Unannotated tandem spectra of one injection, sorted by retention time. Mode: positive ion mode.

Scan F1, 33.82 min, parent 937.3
**s (over 33%)** 659.1 937.3
**m (8 to 33%)** 660.1
**w (up to 8%)** 613.1

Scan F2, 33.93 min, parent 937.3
**s (over 33%)** 659.1 937.2
**m (8 to 33%)** 660.1
**w (up to 8%)** 613.1 537.2

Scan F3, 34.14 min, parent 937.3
**s (over 33%)** 659.1 937.2
**m (8 to 33%)** 660.1

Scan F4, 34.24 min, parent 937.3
**s (over 33%)** 659.1 937.3
**m (8 to 33%)** 660.1
**w (up to 8%)** 613.0

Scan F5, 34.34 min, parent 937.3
**s (over 33%)** 659.1 937.3
**m (8 to 33%)** 660.1
**w (up to 8%)** 613.1

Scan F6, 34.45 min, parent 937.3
**s (over 33%)** 659.1 937.3
**m (8 to 33%)** 660.1
**w (up to 8%)** 613.1

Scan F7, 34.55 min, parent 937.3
**s (over 33%)** 659.1 937.3
**m (8 to 33%)** 660.1
**w (up to 8%)** 537.2

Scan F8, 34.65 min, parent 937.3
**s (over 33%)** 659.1 937.2
**m (8 to 33%)** 660.1
**w (up to 8%)** 613.1

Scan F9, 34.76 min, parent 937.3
**s (over 33%)** 659.1 937.3
**m (8 to 33%)** 660.1
**w (up to 8%)** 613.1

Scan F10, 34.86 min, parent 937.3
**s (over 33%)** 659.1 937.2
**m (8 to 33%)** 660.2
**w (up to 8%)** 613.1

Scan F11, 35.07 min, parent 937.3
**s (over 33%)** 659.1 937.3
**m (8 to 33%)** 660.1
**w (up to 8%)** 613.0

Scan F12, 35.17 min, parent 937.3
**s (over 33%)** 659.1 937.3
**m (8 to 33%)** 660.1
**w (up to 8%)** 613.1

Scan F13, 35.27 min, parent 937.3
**s (over 33%)** 659.1 937.3
**m (8 to 33%)** 660.1
**w (up to 8%)** 613.1

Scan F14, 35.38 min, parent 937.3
**s (over 33%)** 659.1 937.2
**m (8 to 33%)** 660.1
**w (up to 8%)** 613.1

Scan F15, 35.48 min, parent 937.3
**s (over 33%)** 659.1 937.3
**m (8 to 33%)** 660.1
**w (up to 8%)** 613.1

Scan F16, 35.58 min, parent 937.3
**s (over 33%)** 659.1 937.2
**m (8 to 33%)** 660.2
**w (up to 8%)** 613.0 658.5

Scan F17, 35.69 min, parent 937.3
**s (over 33%)** 659.1 937.2
**m (8 to 33%)** 660.1
**w (up to 8%)** 613.0

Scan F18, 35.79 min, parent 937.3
**s (over 33%)** 659.1 937.3
**m (8 to 33%)** 660.1
**w (up to 8%)** 613.0 537.1

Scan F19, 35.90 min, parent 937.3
**s (over 33%)** 659.1 937.3
**m (8 to 33%)** 660.1
**w (up to 8%)** 613.0

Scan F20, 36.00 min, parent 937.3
**s (over 33%)** 659.1 937.3
**m (8 to 33%)** 660.1
**w (up to 8%)** 613.0 658.4

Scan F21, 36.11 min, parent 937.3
**s (over 33%)** 659.1 937.2
**m (8 to 33%)** 660.1
**w (up to 8%)** 613.0 537.2

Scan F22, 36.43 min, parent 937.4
**s (over 33%)** 659.1 937.3
**m (8 to 33%)** 660.1 613.0
**w (up to 8%)** 537.2 614.1

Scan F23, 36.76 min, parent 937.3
**s (over 33%)** 659.0 937.3
**m (8 to 33%)** 613.0 660.1
**w (up to 8%)** 537.2 614.0

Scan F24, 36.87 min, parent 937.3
**s (over 33%)** 659.0 937.2 613.1
**m (8 to 33%)** 660.0
**w (up to 8%)** 614.1 537.3

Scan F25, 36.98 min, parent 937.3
**s (over 33%)** 659.0 937.3
**m (8 to 33%)** 613.1 660.0
**w (up to 8%)** 537.2 614.1

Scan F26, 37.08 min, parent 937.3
**s (over 33%)** 659.0 937.3
**m (8 to 33%)** 613.0 660.0
**w (up to 8%)** 537.2 614.1

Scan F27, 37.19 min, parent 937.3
**s (over 33%)** 659.0 937.2 613.1
**m (8 to 33%)** 660.1
**w (up to 8%)** 614.0 537.2 538.1

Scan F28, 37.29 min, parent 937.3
**s (over 33%)** 659.0 937.2 613.0
**m (8 to 33%)** 660.1
**w (up to 8%)** 537.3 614.1

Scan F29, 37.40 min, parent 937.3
**s (over 33%)** 659.1 937.2
**m (8 to 33%)** 613.0 660.0
**w (up to 8%)** 614.0 537.2

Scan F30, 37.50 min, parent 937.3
**s (over 33%)** 659.1 937.2
**m (8 to 33%)** 613.0 660.0 614.0
**w (up to 8%)** 537.2

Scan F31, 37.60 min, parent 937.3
**s (over 33%)** 659.0 937.3
**m (8 to 33%)** 613.0 660.0 537.2
**w (up to 8%)** 614.1

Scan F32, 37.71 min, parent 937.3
**s (over 33%)** 659.0 937.3 613.0
**m (8 to 33%)** 660.1
**w (up to 8%)** 537.2 614.1

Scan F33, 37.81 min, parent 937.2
**s (over 33%)** 659.0 937.3 613.0
**m (8 to 33%)** 537.2
**w (up to 8%)** 660.1 614.0

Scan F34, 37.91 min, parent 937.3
**s (over 33%)** 659.0 937.2
**m (8 to 33%)** 613.1 660.1
**w (up to 8%)** 537.3 614.0

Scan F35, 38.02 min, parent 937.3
**s (over 33%)** 659.0 937.2 613.0
**m (8 to 33%)** 660.1
**w (up to 8%)** 537.2 614.1

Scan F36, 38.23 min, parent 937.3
**s (over 33%)** 659.0 937.2 613.0
**w (up to 8%)** 660.0 537.3 614.0

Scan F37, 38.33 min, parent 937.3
**s (over 33%)** 659.0 937.2 613.0
**m (8 to 33%)** 660.1
**w (up to 8%)** 537.3 614.1

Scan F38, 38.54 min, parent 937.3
**s (over 33%)** 659.0 937.2 613.0
**m (8 to 33%)** 660.0
**w (up to 8%)** 537.2 614.0

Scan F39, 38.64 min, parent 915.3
**s (over 33%)** 591.1 869.1
**m (8 to 33%)** 637.1
**w (up to 8%)** 531.2

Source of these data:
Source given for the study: six distinct collections of cyanobacteria
Mass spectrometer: LCQ Classic
Preparation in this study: Cyanobacterial extracts fractionated into nine fractions by polarity; LC-MS/MS on an LCQ Classic.
Sample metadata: fraction: E
Title: Molecular networking as a dereplication strategy-Figure 3
Repository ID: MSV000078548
